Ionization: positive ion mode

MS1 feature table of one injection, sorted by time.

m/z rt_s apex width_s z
201.016 443 3.3e1 3 -
111.988 443 2.6e1 5 -
114.975 443 1.2e1 6 -
102.094 444 2.7e1 8 -
185.999 445 1.8e1 6 -
137.991 445 9.1e0 3 -
109.030 446 5.1e0 4 -
102.097 448 2.5e1 8 -
130.971 448 4.2e1 12 -
111.986 449 2.0e1 2 -
145.936 449 8.1e0 4 -
324.088 450 9.1e0 3 -
123.126 450 7.1e0 3 -
102.031 450 5.1e0 6 -
111.527 452 1.0e1 3 -
158.009 452 1.1e1 6 -
354.249 453 3.7e1 4 -
167.143 453 1.5e1 3 -
185.995 453 1.4e1 4 -
377.327 453 1.1e1 4 -
596.303 453 1.0e1 3 -
313.243 453 8.5e0 4 -
362.297 453 3.3e1 4 -
196.154 453 2.0e1 5 -
384.172 453 9.6e0 6 -
165.131 454 3.6e1 5 -
613.313 454 1.9e1 3 -
115.970 454 1.8e1 5 -
121.103 454 9.1e0 3 -
147.120 455 2.3e1 6 -
112.963 455 6.1e0 3 -
196.093 455 5.1e0 5 -
323.090 455 2.5e1 5 -
521.348 455 7.1e0 3 -
303.879 455 6.1e0 6 -
175.079 455 6.1e0 6 -
111.989 456 1.6e1 4 -
143.965 456 1.1e1 8 -
109.103 456 7.1e0 2 -
301.256 456 1.5e1 5 -
111.521 456 7.1e0 6 -
114.977 457 1.1e1 6 -
100.509 458 1.3e1 7 -
149.953 458 5.1e0 6 -
135.121 459 4.2e1 5 -
601.337 459 4.0e1 3 -
119.088 459 2.6e1 4 -
169.986 459 1.1e1 4 -
125.101 459 1.1e1 3 -
133.106 459 3.9e1 5 -
273.090 459 2.0e1 5 -
121.107 459 2.0e1 6 -
105.072 459 1.6e1 5 -
603.332 459 1.4e1 4 -
109.106 459 5.1e0 6 -
137.982 460 5.1e0 4 -
102.096 461 2.8e1 18 -
198.168 461 1.2e1 4 -
156.972 461 9.1e0 4 -
165.127 461 6.1e0 5 -
119.093 462 2.3e1 4 -
100.509 462 1.3e1 7 -
241.895 462 1.0e1 6 -
440.203 462 5.1e0 5 -
111.985 462 2.4e1 7 -
114.973 462 1.1e1 4 -
130.973 463 3.8e1 5 -
111.979 463 1.3e1 5 -
141.000 463 7.1e0 7 -
184.990 463 1.5e1 6 -
117.961 464 9.1e0 5 -
129.954 464 5.1e0 7 -
239.075 464 1.3e1 5 -
115.968 465 1.6e1 4 -
135.125 465 1.1e1 4 -
328.149 465 8.1e0 5 -
130.012 465 5.1e0 3 -
268.083 465 1.9e1 6 -
119.089 465 1.6e1 3 -
169.982 465 1.6e1 4 -
112.966 466 1.5e1 9 -
198.164 466 1.0e1 3 -
105.067 466 8.1e0 5 -
123.083 466 7.0e0 8 -
182.986 467 3.0e1 5 -
172.001 467 1.1e1 6 -
145.926 467 5.4e0 4 -
201.015 467 4.0e1 8 -
139.985 467 1.9e1 5 -
145.959 467 7.1e0 4 -
102.017 468 6.1e0 5 -
111.988 468 1.9e1 5 -
138.984 468 9.1e0 4 -
113.017 468 8.1e0 7 -
117.966 469 1.1e1 3 -
115.971 470 1.6e1 5 -
100.512 471 2.1e1 10 -
169.988 471 1.0e1 3 -
130.971 471 4.3e1 8 -
680.283 471 1.8e1 4 -
